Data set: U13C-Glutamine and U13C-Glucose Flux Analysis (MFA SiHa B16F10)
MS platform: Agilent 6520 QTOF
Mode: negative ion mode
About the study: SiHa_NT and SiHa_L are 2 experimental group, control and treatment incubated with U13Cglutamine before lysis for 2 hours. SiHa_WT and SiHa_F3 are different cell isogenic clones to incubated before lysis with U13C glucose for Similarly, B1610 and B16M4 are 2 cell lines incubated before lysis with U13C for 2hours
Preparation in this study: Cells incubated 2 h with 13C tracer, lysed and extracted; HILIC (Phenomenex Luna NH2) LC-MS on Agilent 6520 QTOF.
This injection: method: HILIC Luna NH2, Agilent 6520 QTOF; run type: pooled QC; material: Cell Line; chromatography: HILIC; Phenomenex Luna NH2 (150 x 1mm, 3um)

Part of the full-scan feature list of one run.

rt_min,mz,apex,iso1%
23.08,340.895,1.6e3,-
23.10,332.873,1.9e3,-
23.11,176.934,2.0e3,-
23.11,177.041,1.7e3,-
23.11,486.805,1.5e3,-
23.11,168.968,1.2e3,-
23.13,410.826,1.3e3,-
23.15,208.935,1.4e3,-
23.15,195.032,1.2e3,-
23.16,176.937,1.9e3,-
23.16,779.775,1.3e3,-
23.16,193.058,1.2e3,-
23.20,312.839,1.8e3,-
23.20,198.953,1.6e3,-
23.20,624.821,1.4e3,-
23.20,350.915,1.3e3,-
23.21,392.848,1.9e3,-
23.21,174.057,1.6e3,-
23.21,561.826,1.6e3,-
23.21,726.783,1.3e3,63
23.23,408.827,3.6e3,-
23.23,285.049,3.0e3,-
23.23,317.893,2.3e3,-
23.23,168.965,1.5e3,-
23.23,778.774,1.4e3,-
23.23,368.805,1.4e3,-
23.25,865.740,1.2e3,-
23.25,576.823,1.2e3,-
23.26,176.045,2.5e3,-
23.26,434.836,1.5e3,-
23.26,271.881,1.4e3,-
23.26,372.963,1.4e3,-
23.28,175.958,1.5e3,-
23.30,270.931,2.2e3,-
23.30,193.056,1.6e3,-
23.30,438.882,1.3e3,-
23.30,508.805,1.2e3,-
23.33,598.827,1.5e3,-
23.35,450.783,2.3e3,-
23.35,538.944,1.3e3,44
23.35,603.814,1.3e3,-
23.36,332.882,2.2e3,-
23.36,176.937,1.9e3,-
23.36,254.959,1.4e3,-
23.38,348.859,3.1e3,-
23.38,390.821,2.4e3,-
23.38,562.839,1.6e3,-
23.38,208.073,1.5e3,-
23.38,538.800,1.3e3,-
23.40,598.821,1.6e3,-
23.40,556.803,1.4e3,-
23.40,176.977,1.1e3,-
23.41,681.793,2.9e3,-
23.41,521.848,2.1e3,-
23.41,624.816,1.5e3,-
23.43,502.838,3.2e3,-
23.43,702.798,1.5e3,-
23.43,208.070,1.4e3,-
23.43,555.813,1.3e3,-
23.43,837.746,1.3e3,-
23.43,313.899,1.3e3,-
23.45,546.769,1.4e3,-
23.45,410.828,1.2e3,-
23.46,572.766,1.1e3,-
23.48,639.784,3.5e3,-
23.48,543.848,1.5e3,-
23.50,698.764,1.4e3,-
23.50,354.951,1.2e3,-
23.51,339.898,3.9e3,-
23.51,623.824,2.2e3,-
23.51,285.095,1.5e3,-
23.51,674.789,1.2e3,-
23.53,175.956,1.2e3,-
23.53,350.856,1.1e3,-
23.55,683.790,2.7e3,-
23.55,174.059,2.0e3,-
23.55,659.795,1.3e3,-
23.56,332.877,2.1e3,-
23.58,486.801,1.8e3,-
23.58,561.816,1.6e3,-
23.58,208.074,1.3e3,-
23.58,545.846,1.3e3,-
23.60,356.993,1.6e3,-
23.60,598.817,1.2e3,-
23.61,312.840,1.7e3,-
23.61,362.899,1.6e3,-
23.63,700.799,3.4e3,-
23.63,559.810,1.6e3,-
23.63,350.912,1.3e3,-
23.65,759.770,2.4e3,-
23.65,736.769,1.6e3,-
23.66,491.802,2.0e3,-
23.66,684.787,2.0e3,-
23.66,742.758,1.6e3,-
23.66,434.834,1.5e3,-
23.66,562.839,1.2e3,-
23.68,701.799,2.0e3,-
23.68,492.796,1.6e3,-
23.68,674.800,1.4e3,-
23.68,556.801,1.3e3,-
23.68,494.802,1.2e3,-
23.70,762.766,1.8e3,-
23.70,362.895,1.7e3,-
23.70,516.825,1.6e3,-
23.70,176.936,1.5e3,-
23.70,168.967,1.2e3,-
23.71,270.932,2.1e3,-
23.71,264.007,1.2e3,-
23.73,296.881,1.4e3,-
23.73,438.881,1.3e3,-
23.73,382.903,1.2e3,-
23.75,582.811,1.2e3,-
23.76,254.957,1.6e3,-
23.78,486.806,1.6e3,-
23.78,516.851,1.4e3,-
23.80,320.884,1.3e3,-
23.80,443.872,1.2e3,-
23.81,410.822,1.3e3,-
23.83,459.830,1.6e3,-
23.83,192.070,1.2e3,-
23.83,777.772,1.1e3,-
23.85,313.902,1.2e3,-
23.86,312.837,1.7e3,-
23.86,356.847,1.4e3,-
23.86,628.747,1.3e3,-
23.86,409.825,1.3e3,-
23.88,450.793,2.4e3,-
23.88,176.936,2.0e3,-
23.88,630.785,1.5e3,-
23.88,276.925,1.5e3,-
23.88,275.108,1.3e3,-
23.90,778.775,1.6e3,-
23.90,372.958,1.2e3,-
23.91,254.954,1.2e3,-
23.91,705.991,1.1e3,-
23.93,390.822,2.2e3,-
23.93,356.851,1.2e3,-
23.95,340.896,2.0e3,-
23.96,637.786,3.0e3,-
23.96,254.907,2.9e3,-
23.96,332.879,2.1e3,-
23.98,264.009,1.5e3,-
23.98,235.924,1.5e3,-
23.98,372.960,1.2e3,-
24.00,307.079,1.2e3,-
24.00,546.770,1.1e3,-
24.01,374.854,3.2e3,-
24.01,839.748,1.4e3,-
24.01,177.043,1.3e3,-
24.01,1001.919,1.1e3,-
24.03,551.810,2.2e3,-
24.03,177.038,1.2e3,-
24.05,295.890,2.5e3,-
24.05,198.953,1.3e3,-
24.06,761.767,2.8e3,-
24.06,208.071,1.5e3,-
24.06,434.829,1.4e3,-
24.08,285.098,2.0e3,-
24.08,593.778,1.5e3,-
24.10,598.819,1.5e3,-
24.10,438.883,1.5e3,-
24.10,528.759,1.3e3,-
24.10,486.809,1.2e3,-
24.11,390.819,2.1e3,-
24.11,702.797,1.3e3,-
24.11,417.873,1.2e3,-
24.13,478.838,2.4e3,22
24.13,296.885,1.5e3,-
24.13,562.835,1.5e3,-
24.15,699.797,2.4e3,-
24.15,621.824,2.3e3,-
24.15,450.788,2.1e3,-
24.15,270.934,1.7e3,-
24.15,576.822,1.4e3,-
24.15,350.916,1.3e3,-
24.16,354.954,1.3e3,-
24.18,313.899,1.4e3,-
24.18,362.897,1.3e3,-
24.18,664.780,1.3e3,-
24.20,630.793,1.8e3,-
24.20,168.965,1.8e3,-
24.20,590.770,1.3e3,-
24.20,942.716,1.3e3,-
24.21,276.928,1.8e3,-
24.21,373.865,1.7e3,-
24.25,332.882,2.3e3,-
24.25,597.818,2.1e3,-
24.25,863.743,1.4e3,-
24.26,521.847,1.9e3,-
24.26,175.958,1.6e3,-
24.26,698.760,1.4e3,-
24.28,546.770,1.3e3,-
24.31,598.827,1.5e3,-
24.31,177.038,1.4e3,-
24.33,838.745,2.1e3,-
24.33,330.898,1.8e3,-
24.33,254.956,1.3e3,-
24.35,581.815,2.1e3,-
24.35,864.739,1.8e3,-
24.36,410.829,1.2e3,-
24.36,438.883,1.2e3,-
24.36,193.058,1.2e3,-
24.36,556.810,1.2e3,-
24.38,319.889,2.2e3,-
24.40,381.907,1.4e3,-
24.41,516.812,1.9e3,-
24.41,839.744,1.5e3,-
24.41,354.955,1.3e3,-
24.45,312.840,1.3e3,-
24.45,863.736,1.2e3,-
24.48,272.883,1.8e3,-
24.48,804.760,1.4e3,-
24.48,195.034,1.2e3,-
24.48,659.790,1.2e3,-
24.50,561.814,1.5e3,-
24.50,514.947,1.3e3,-
24.51,512.797,1.9e3,-
24.53,330.849,3.6e3,-
24.53,486.803,1.6e3,-
24.53,674.787,1.5e3,-
24.53,177.039,1.5e3,-
24.53,562.822,1.3e3,45
24.56,270.932,2.0e3,-
24.56,999.921,1.2e3,-
24.60,551.806,2.1e3,-
24.60,654.757,1.3e3,-
24.60,556.803,1.2e3,-
24.61,345.015,1.6e3,-
24.61,837.747,1.4e3,-
24.65,598.818,1.4e3,-
24.66,350.909,1.4e3,-
24.68,760.768,3.6e3,-
24.70,452.821,2.9e3,-
24.70,354.957,1.1e3,-
24.71,459.830,1.8e3,-
24.71,604.813,1.4e3,-
24.71,372.959,1.2e3,-
24.73,674.795,1.6e3,-
24.73,272.880,1.6e3,-
24.73,417.869,1.2e3,-
24.75,345.014,1.6e3,-
24.75,276.927,1.5e3,-
24.75,777.773,1.3e3,-
24.76,614.788,1.4e3,-
24.76,198.954,1.2e3,-
24.76,556.810,1.2e3,-
24.76,562.829,1.2e3,-
24.80,330.894,2.0e3,-
24.80,312.839,1.5e3,-
24.81,554.814,2.3e3,-
24.81,235.923,1.3e3,-
24.83,254.956,1.4e3,-
24.88,434.831,1.6e3,-
24.88,193.054,1.4e3,-
24.90,176.934,1.5e3,-
24.90,174.061,1.4e3,-
24.91,314.880,3.2e3,-
24.91,177.038,1.1e3,-
24.93,674.789,1.7e3,59
24.93,296.884,1.4e3,-
24.93,778.768,1.2e3,-
24.95,742.757,1.4e3,-
24.95,865.738,1.2e3,-
24.96,450.785,2.2e3,-
24.96,434.976,1.4e3,-
24.98,330.998,2.4e3,-
24.98,512.794,2.1e3,-
24.98,168.963,1.5e3,-
24.98,680.794,1.2e3,-
25.00,597.817,2.1e3,-
25.00,176.941,1.4e3,-
25.00,275.107,1.3e3,-
25.01,276.881,3.0e3,-
25.01,168.967,1.6e3,-
25.03,648.809,1.2e3,-
25.03,354.953,1.2e3,-
25.05,576.815,1.2e3,-
25.06,561.815,1.7e3,-
25.08,254.907,2.8e3,-
25.08,576.824,1.1e3,-
25.10,726.789,1.6e3,-
25.10,296.887,1.5e3,-
25.10,598.821,1.4e3,-
25.10,673.769,1.1e3,-
25.11,313.899,1.3e3,-
25.15,177.042,1.5e3,-
25.20,295.890,2.7e3,-
25.21,786.760,1.9e3,-
25.23,516.817,2.0e3,-
25.23,654.753,1.3e3,-
25.25,174.059,1.8e3,-
25.25,330.899,1.6e3,-
25.25,350.914,1.2e3,-
25.26,332.877,1.9e3,-
25.26,699.788,1.4e3,-
25.28,314.878,3.0e3,-
25.28,702.799,1.3e3,-
25.28,673.778,1.2e3,-
25.30,390.824,1.5e3,-
25.31,276.929,1.3e3,-
25.33,551.808,2.4e3,-
25.33,212.912,1.3e3,-
25.33,372.963,1.2e3,-
25.33,177.038,1.2e3,-
25.35,598.823,1.3e3,-
25.35,235.920,1.3e3,-
25.36,400.863,2.1e3,-
25.38,442.871,3.0e3,-
25.38,330.896,1.6e3,-
25.38,275.105,1.5e3,-
25.38,358.880,1.5e3,-
25.40,314.881,2.8e3,-
25.40,690.761,1.5e3,45
25.40,355.856,1.5e3,-
25.41,372.955,1.5e3,-
25.41,264.008,1.5e3,-
25.43,313.901,1.5e3,-
25.45,285.097,1.5e3,-
25.48,296.884,1.8e3,-
25.50,450.791,1.7e3,-
25.50,699.790,1.7e3,-
25.50,176.936,1.5e3,-
25.53,314.878,3.1e3,-
25.53,254.955,1.3e3,-
25.53,590.764,1.3e3,54
25.56,551.810,2.3e3,-
25.56,880.017,1.1e3,-
25.60,812.748,1.8e3,-
25.61,260.920,2.4e3,-
25.61,450.781,1.5e3,-
25.61,358.881,1.4e3,-
25.61,715.761,1.1e3,-
25.63,177.042,1.3e3,-
25.66,641.782,1.2e3,-
25.68,270.931,1.2e3,-
25.70,355.858,1.4e3,-
25.70,882.747,1.1e3,-
25.71,270.933,1.5e3,-
25.73,390.964,2.1e3,-
25.73,561.811,1.6e3,-
25.75,717.761,1.4e3,-
25.76,516.814,2.4e3,-
25.76,865.737,1.3e3,-
25.78,459.830,1.7e3,-
25.80,551.807,2.5e3,-
25.80,516.807,2.5e3,-
25.80,330.900,1.4e3,-
25.80,576.822,1.1e3,-
25.81,116.963,1.6e3,-
25.81,215.915,1.3e3,-
25.83,555.813,1.2e3,-
25.85,590.771,1.2e3,-
25.88,314.882,2.8e3,-
25.88,256.960,1.5e3,-
25.88,598.818,1.5e3,-
25.88,673.772,1.2e3,-
25.91,736.768,1.6e3,-
25.93,562.819,1.5e3,-
25.93,195.035,1.4e3,-
25.95,640.783,2.5e3,-
25.95,348.863,1.9e3,-
25.95,459.836,1.5e3,-
25.95,813.746,1.2e3,-
25.96,276.928,1.4e3,-
25.98,654.751,1.6e3,-
25.98,372.953,1.6e3,-
25.98,839.746,1.4e3,-
26.00,350.915,1.2e3,-
26.01,400.863,2.1e3,-
26.01,285.094,1.6e3,-
26.03,433.836,1.4e3,-
26.05,735.770,1.9e3,-
26.05,373.867,1.9e3,-
26.05,390.816,1.8e3,-
26.06,340.896,1.7e3,-
26.08,379.907,1.8e3,-
26.10,778.772,1.2e3,54
26.11,313.900,1.8e3,-
26.11,733.769,1.6e3,-
26.11,208.072,1.6e3,-
26.13,674.784,1.7e3,-
26.15,459.831,1.8e3,-
26.15,176.941,1.7e3,-
26.15,673.762,1.5e3,-
26.15,486.803,1.3e3,-
26.15,590.766,1.3e3,59
26.15,422.862,1.2e3,-
26.15,530.794,1.2e3,-
26.16,254.907,2.9e3,-
26.16,345.015,1.7e3,-
26.18,450.784,1.7e3,-
26.18,806.989,1.3e3,-
26.20,276.926,1.5e3,-
26.20,174.056,1.4e3,-
26.20,354.952,1.2e3,-
26.20,195.033,1.2e3,-
26.21,198.955,1.3e3,-
26.21,659.792,1.2e3,-
26.23,168.965,2.3e3,-
26.23,512.794,1.8e3,-
